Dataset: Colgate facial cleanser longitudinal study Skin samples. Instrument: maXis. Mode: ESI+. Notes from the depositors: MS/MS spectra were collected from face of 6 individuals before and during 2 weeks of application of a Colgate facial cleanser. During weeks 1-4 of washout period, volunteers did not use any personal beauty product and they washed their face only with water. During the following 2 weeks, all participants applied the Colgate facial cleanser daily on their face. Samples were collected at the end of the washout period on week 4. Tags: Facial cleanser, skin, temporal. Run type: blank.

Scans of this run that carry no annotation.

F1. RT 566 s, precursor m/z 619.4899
    363.2548 100
    619.4845 79
    364.2518 69
    290.9377 62
    455.9771 53
    345.2408 45
    605.4862 41
    153.0955 39
    327.2230 39
    207.1326 38
    269.2455 37
    476.0040 37
    269.9423 37
    335.2168 36
    478.0071 36
    540.0129 35
    236.2424 33
    617.4525 32
    201.1620 32
    311.9444 32
    309.9623 32
    339.2413 31
    413.9748 31
    489.3835 31
    396.3763 31
    602.5635 30
    616.4766 30
    413.4446 29

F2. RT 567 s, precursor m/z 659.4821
    659.4791 100
    403.2479 79
    243.1830 27
    404.2420 27
    135.0716 25
    657.4783 24
    99.0424 22
    101.0930 21
    97.0599 20
    378.2235 20
    229.2292 20
    157.1006 19
    404.2655 19
    117.0899 18
    295.2650 17
    267.2314 16
    383.1510 16
    203.1833 16
    232.1767 16
    561.4775 16
    261.1778 16
    347.2616 16
    657.6252 16
    105.0688 15
    283.2758 15
    227.1261 15
    209.1917 14
    327.0851 14

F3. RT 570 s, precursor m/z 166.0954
    166.0970 100
    109.0649 41
    124.0873 41
    109.1044 19

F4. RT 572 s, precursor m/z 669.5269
    669.5187 100
    667.5479 33
    227.1964 9
    343.2093 7
    139.0384 7
    388.2438 7
    384.3447 7
    360.2820 6
    273.2084 6
    535.4346 6
    283.2622 6
    253.1507 6
    359.0388 6
    416.3703 6
    297.0747 6
    304.2318 6
    351.2509 6
    296.3087 5
    648.6562 5
    98.0795 5
    262.2501 5
    352.2419 5
    239.1199 5
    143.1041 5
    403.2263 5
    654.4579 5
    263.1167 5
    406.4095 5

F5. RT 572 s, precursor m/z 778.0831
    693.9923 100
    736.0380 18
    281.2465 17
    227.1879 14
    778.0814 14
    445.2981 13
    101.0678 10
    720.5837 9
    561.9866 9
    261.1264 9
    99.0810 9
    279.1990 8
    215.1797 8
    541.9561 8
    694.9832 8
    217.1634 8
    221.1472 8
    124.0865 7
    431.9408 7
    317.9394 7
    247.1737 7
    112.0813 7
    364.2129 7
    253.1429 7
    251.2319 7
    317.1778 7
    233.1724 7
    322.0992 7

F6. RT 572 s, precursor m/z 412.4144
    412.4091 100
    331.2171 9
    187.1021 9
    289.2774 8
    125.1312 7
    119.0836 7
    393.3404 7
    109.0662 7
    235.1673 7
    378.2331 7
    359.3609 6
    175.1525 5
    199.1294 5
    352.3970 5
    123.1136 5
    177.0884 5
    200.2019 5
    393.2446 5
    394.4127 5
    162.1040 3
    217.1931 3
    369.2800 2

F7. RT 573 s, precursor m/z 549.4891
    549.4813 100
    313.2678 29
    263.2060 18
    156.1111 14
    480.9748 13
    141.1254 13
    369.2451 12
    125.0889 11
    248.1561 11
    300.2925 11
    313.1873 11
    217.2041 11
    238.1419 11
    239.2359 11
    309.3165 11
    294.2828 11
    310.2972 11
    307.2561 10
    127.0720 10
    199.1513 10
    296.2899 10
    534.5147 10
    219.2001 9
    233.1769 9
    487.4346 9
    315.2620 9
    123.1124 9
    265.2492 9

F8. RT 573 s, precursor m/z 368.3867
    368.3822 100
    285.2515 17
    311.1883 17
    109.1023 17
    197.1184 12
    215.1445 11
    355.0832 11
    175.1284 9
    155.9579 6
    189.1615 4

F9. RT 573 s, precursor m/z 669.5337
    669.5306 100
    667.5511 36
    309.2787 7
    429.0927 5
    189.1589 5
    357.2139 5
    666.5729 5
    283.2787 5
    191.1853 4
    343.2425 4
    226.1711 4
    225.1517 4
    373.0934 4
    109.0622 4
    236.1472 4
    175.1374 4
    311.2874 4
    111.0768 4
    112.0742 4
    215.1402 4
    227.1801 4
    457.3578 4
    383.2115 3
    607.5046 3
    373.2256 3
    387.2464 3
    666.6382 3
    159.0744 3

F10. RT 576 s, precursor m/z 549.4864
    107.0911 100
    282.2851 88
    219.2128 87
    323.1369 78
    453.3022 77
    175.9902 74
    175.1201 71
    109.1001 67
    239.2169 67
    255.2199 66
    547.4478 64
    173.1824 63
    97.0621 62
    352.3701 62
    165.0812 60
    313.2574 58
    243.2215 57
    436.2490 55
    477.3638 55
    231.1711 51
    298.3531 50
    157.1244 49
    339.2541 49
    98.9785 48
    309.2699 45
    276.2314 44
    502.4603 41
    194.2277 40

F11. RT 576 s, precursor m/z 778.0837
    693.9825 100
    778.0721 34
    694.9778 24
    736.0388 22
    207.1287 18
    93.0711 18
    349.9515 18
    776.5601 18
    461.2887 16
    541.9526 15
    247.1702 15
    251.1784 15
    574.3794 15
    358.2202 15
    125.0839 14
    761.6269 14
    209.1190 13
    307.2037 13
    87.0414 13
    195.1272 13
    175.1338 13
    741.6006 13
    191.0927 12
    285.1699 12
    743.5569 12
    191.1049 11
    234.1836 11
    409.9353 11

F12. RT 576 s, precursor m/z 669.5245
    667.5453 100
    669.5234 74
    283.2656 18
    284.2916 17
    295.1978 16
    187.1125 13
    299.0674 13
    667.3990 13
    667.4896 13
    395.3374 13
    309.2676 13
    95.0846 12
    120.0899 12
    625.3660 12
    206.1259 12
    311.2884 11
    613.5886 11
    651.5554 11
    356.0655 10
    403.2377 10
    477.2977 9
    259.1053 9
    275.1750 9
    296.1914 9
    649.5821 9
    372.0997 9
    227.1937 9
    427.3184 9

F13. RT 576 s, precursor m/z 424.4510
    424.4478 100
    251.0473 20
    407.4184 18
    180.9902 15
    193.1975 12
    407.4462 12
    336.2743 12
    409.3088 11
    189.1274 11
    298.2577 11
    127.1441 10
    191.1755 10
    179.1045 9
    387.3699 9
    205.1953 9
    305.3098 8
    312.1929 8
    409.2481 7
    293.1121 6
    229.1888 6
    422.3878 5

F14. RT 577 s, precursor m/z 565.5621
    565.5593 100
    282.2761 80
    310.3077 48
    311.3117 25
    550.5471 16
    327.3281 16
    283.2817 15
    299.3000 14
    313.2705 14
    193.1184 12
    281.2947 11
    309.3223 10
    328.3326 9
    563.4998 9
    299.2564 8
    251.1683 8
    308.2918 7
    264.2696 7
    312.3216 7
    563.3722 7
    105.0655 6
    125.0864 6
    169.1186 6
    551.5591 5
    165.0931 5
    356.2798 5
    149.1242 5
    280.1934 5

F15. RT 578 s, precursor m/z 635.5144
    635.5154 100
    236.2357 41
    633.5327 34
    633.4745 33
    93.0672 33
    618.6385 28
    250.2460 27
    121.0996 25
    362.2432 22
    308.2262 19
    620.5793 19
    169.1193 19
    152.1065 17
    159.0843 17
    221.1613 17
    155.1014 17
    165.1675 17
    141.1652 14
    217.1896 14
    279.1786 14
    360.2305 14
    325.3215 14
    467.3767 13
    111.0765 13
    310.3128 13
    341.2630 13
    510.2411 13
    281.2370 13

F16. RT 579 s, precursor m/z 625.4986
    625.4976 100
    622.0161 43
    623.0303 39
    236.2339 16
    623.5154 14
    167.1059 11
    605.6013 11
    411.3563 9
    604.6385 9
    249.1438 9
    433.4330 9
    254.2387 8
    412.3695 8
    323.2607 8
    152.0820 8
    456.0106 8
    309.2760 7
    324.3176 7
    413.3167 7
    542.0254 7
    93.0686 7
    279.1928 7
    107.0827 7
    173.1249 7
    391.3701 7
    513.2820 7
    623.5605 6
    295.2377 6

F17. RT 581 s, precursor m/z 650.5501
    183.1155 100
    109.1003 85
    272.2326 77
    283.9012 73
    336.2330 73
    285.2787 71
    130.0811 68
    334.2630 68
    369.2541 68
    176.1426 64
    303.1376 61
    316.2985 61
    648.6399 57
    121.1023 56
    198.1481 56
    243.1834 54
    264.2579 54
    227.2047 53
    236.2327 52
    284.2569 52
    647.5949 52
    239.1306 51
    312.2721 50
    402.3289 50
    226.1440 49
    262.2506 49
    191.1363 48
    367.3488 48

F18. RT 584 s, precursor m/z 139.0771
    139.0794 100
    139.1043 11
    139.2810 4

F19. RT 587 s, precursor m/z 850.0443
    808.0065 100
    850.0546 32
    809.0006 16
    675.9826 15
    543.9663 9
    299.9308 6
    451.9439 6
    809.9958 5
    319.9480 4
    695.9862 4
    563.9887 4
    228.9131 4
    655.9651 4
    227.9302 3
    317.9412 3
    359.9543 3
    635.9650 3
    677.0008 3
    388.9995 3

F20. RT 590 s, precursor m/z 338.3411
    338.3450 100
    279.1791 18
    96.0934 17
    219.1305 15
    303.2898 14
    322.3250 14
    167.1357 14
    296.3435 12
    179.1810 11
    321.2101 11
    189.1107 11
    248.1750 10
    95.0848 10
    215.1332 10
    111.0846 10
    124.0841 9
    294.1073 9
    319.0687 8

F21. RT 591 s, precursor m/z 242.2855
    223.1470 100
    184.0958 76
    183.1045 44

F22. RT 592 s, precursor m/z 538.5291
    282.2778 100
    300.2899 66
    283.2839 33
    310.3102 30
    328.3241 18
    301.2893 14
    538.5248 14
    311.3113 7
    272.2568 6
    373.0802 6
    299.3145 6
    254.2472 5
    296.3011 4
    187.1342 4
    255.2648 4
    502.3846 4
    281.2931 4
    212.1304 4
    395.3752 4
    189.1736 4
    535.4730 4
    284.2922 4
    294.3188 3
    349.1747 3
    421.3270 3
    297.3063 3
    478.2825 3
    535.2944 3

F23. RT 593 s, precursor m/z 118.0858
    118.0864 100
    117.1175 17
    118.0477 13
    118.2346 4

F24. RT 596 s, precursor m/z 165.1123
    165.1095 100
    148.0858 13
    149.0815 8
    80.0459 7
    123.0939 6
    124.0851 6
    108.0458 5
    120.0794 4

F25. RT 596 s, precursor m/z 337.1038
    335.2437 100
    231.0114 92
    271.1752 90
    267.1381 85
    213.1202 77
    226.9619 69
    279.1811 62
    278.8627 58
    188.9302 48
    226.9436 37

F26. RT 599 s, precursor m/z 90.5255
    88.0044 100
    87.0074 94
    86.9402 32

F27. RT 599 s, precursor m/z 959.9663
    959.9662 100
    524.3885 3
    214.9333 3
    83.0512 3
    116.0608 3
    261.1421 3
    250.9059 3
    233.0845 2
    244.9021 2
    311.1780 2
    350.8682 2
    235.1546 2
    127.0740 2
    182.0581 2
    306.9803 2
    335.1305 2
    453.9752 2
    916.5111 2
    91.0538 2
    461.1146 2
    642.5295 2
    341.9941 2
    488.7455 2
    528.7709 2
    473.2752 2
    532.7125 2
    285.0861 2
    818.6937 2

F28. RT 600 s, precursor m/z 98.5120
    87.0060 100
    88.0062 31
    96.0112 20
    77.0031 17

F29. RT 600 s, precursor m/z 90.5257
    87.0046 100
    88.0056 48
    88.0250 47
    78.9980 40
    77.9951 31
    89.0006 28
